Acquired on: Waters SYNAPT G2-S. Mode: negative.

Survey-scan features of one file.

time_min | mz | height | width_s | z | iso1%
7.56 | 459.172 | 1.1e4 | 4 | - | -
7.56 | 676.226 | 1.1e4 | 4 | - | -
7.56 | 297.097 | 6.9e3 | 4 | - | -
7.56 | 355.086 | 6.8e3 | 10 | - | -
7.56 | 353.127 | 6.4e3 | 17 | - | -
7.56 | 351.180 | 5.6e3 | 6 | - | -
7.56 | 434.110 | 5.6e3 | 5 | - | -
7.56 | 375.165 | 5.3e3 | 20 | - | -
7.56 | 458.176 | 3.6e3 | 5 | - | -
7.58 | 343.103 | 2.6e4 | 5 | - | -
7.58 | 331.155 | 2.1e4 | 5 | - | -
7.58 | 237.079 | 1.9e4 | 16 | - | -
7.58 | 649.178 | 1.8e4 | 4 | - | -
7.58 | 435.076 | 1.4e4 | 6 | - | -
7.58 | 113.023 | 1.3e4 | 6 | - | -
7.58 | 482.204 | 8.5e3 | 4 | - | -
7.58 | 427.161 | 7.1e3 | 6 | - | -
7.58 | 583.120 | 7.0e3 | 5 | - | -
7.58 | 342.121 | 6.9e3 | 4 | - | -
7.58 | 583.077 | 6.7e3 | 7 | - | -
7.58 | 226.017 | 6.5e3 | 9 | - | -
7.58 | 425.055 | 5.0e3 | 6 | - | -
7.58 | 459.222 | 4.7e3 | 4 | - | -
7.58 | 567.153 | 4.4e3 | 5 | - | -
7.58 | 399.164 | 4.3e3 | 13 | - | -
7.59 | 128.107 | 2.4e4 | 5 | - | -
7.59 | 459.151 | 1.8e4 | 10 | - | -
7.59 | 508.183 | 1.4e4 | 7 | - | -
7.59 | 496.129 | 1.3e4 | 4 | - | -
7.59 | 532.090 | 1.2e4 | 4 | - | -
7.59 | 229.017 | 1.2e4 | 6 | - | -
7.59 | 416.156 | 1.1e4 | 5 | - | -
7.59 | 317.106 | 1.1e4 | 13 | - | -
7.59 | 221.084 | 8.4e3 | 8 | - | -
7.59 | 298.986 | 8.1e3 | 5 | - | -
7.59 | 398.137 | 7.6e3 | 6 | - | -
7.59 | 396.171 | 7.3e3 | 6 | - | -
7.59 | 427.032 | 7.2e3 | 5 | - | -
7.59 | 358.198 | 6.9e3 | 5 | - | -
7.59 | 193.052 | 6.3e3 | 10 | - | -
7.59 | 649.065 | 5.4e3 | 4 | - | -
7.59 | 288.091 | 5.3e3 | 5 | - | -
7.59 | 623.092 | 4.5e3 | 4 | - | -
7.59 | 295.012 | 3.8e3 | 4 | - | -
7.59 | 381.191 | 3.7e3 | 28 | - | -
7.59 | 389.180 | 3.7e3 | 26 | - | -
7.59 | 387.165 | 3.6e3 | 5 | - | -
7.59 | 555.117 | 3.6e3 | 13 | - | -
7.61 | 309.145 | 2.5e4 | 6 | - | -
7.61 | 359.134 | 2.4e4 | 15 | 1 | 19
7.61 | 337.149 | 2.2e4 | 4 | - | -
7.61 | 581.152 | 1.9e4 | 6 | 1 | 30
7.61 | 373.152 | 1.5e4 | 13 | - | -
7.61 | 573.159 | 1.1e4 | 4 | - | -
7.61 | 256.118 | 8.0e3 | 8 | - | -
7.61 | 513.139 | 7.6e3 | 4 | - | -
7.61 | 483.187 | 7.3e3 | 6 | - | -
7.61 | 199.097 | 6.8e3 | 7 | - | -
7.61 | 307.139 | 6.5e3 | 12 | - | -
7.61 | 155.107 | 5.2e3 | 4 | - | -
7.61 | 377.143 | 5.1e3 | 9 | - | -
7.61 | 257.012 | 5.0e3 | 6 | - | -
7.61 | 397.112 | 4.7e3 | 10 | - | -
7.61 | 392.179 | 3.9e3 | 4 | - | -
7.61 | 311.150 | 3.9e3 | 4 | - | -
7.61 | 243.032 | 3.6e3 | 18 | - | -
7.61 | 313.166 | 3.1e3 | 6 | - | -
7.63 | 463.125 | 3.1e4 | 5 | 1 | 31
7.63 | 475.162 | 2.8e4 | 5 | 1 | 24
7.63 | 611.161 | 2.5e4 | 5 | 1 | 30
7.63 | 305.063 | 1.9e4 | 4 | - | -
7.63 | 507.187 | 1.2e4 | 14 | - | -
7.63 | 529.135 | 1.2e4 | 7 | 1 | 31
7.63 | 330.101 | 1.2e4 | 15 | - | -
7.63 | 281.060 | 9.4e3 | 5 | - | -
7.63 | 266.105 | 8.8e3 | 5 | - | -
7.63 | 571.144 | 8.4e3 | 11 | - | -
7.63 | 239.090 | 5.4e3 | 6 | - | -
7.63 | 767.246 | 5.2e3 | 5 | - | -
7.63 | 633.144 | 4.8e3 | 4 | - | -
7.63 | 496.187 | 4.6e3 | 4 | - | -
7.63 | 545.132 | 4.5e3 | 8 | - | -
7.63 | 318.102 | 4.0e3 | 12 | - | -
7.63 | 200.001 | 3.8e3 | 5 | - | -
7.63 | 402.998 | 3.7e3 | 4 | - | -
7.63 | 304.122 | 3.7e3 | 5 | - | -
7.64 | 703.187 | 3.0e4 | 6 | 1 | 31
7.64 | 228.123 | 2.7e4 | 4 | - | -
7.64 | 308.077 | 1.8e4 | 4 | - | -
7.64 | 505.171 | 1.5e4 | 8 | 1 | 30
7.64 | 391.106 | 1.5e4 | 5 | - | -
7.64 | 447.187 | 1.2e4 | 4 | - | -
7.64 | 264.087 | 1.0e4 | 4 | - | -
7.64 | 436.071 | 9.2e3 | 5 | - | -
7.64 | 379.211 | 6.8e3 | 4 | - | -
7.64 | 333.191 | 6.6e3 | 10 | - | -
7.64 | 325.038 | 6.6e3 | 8 | - | -
7.64 | 425.145 | 5.2e3 | 7 | - | -
7.64 | 585.128 | 5.0e3 | 6 | - | -
7.64 | 418.162 | 5.0e3 | 8 | - | -
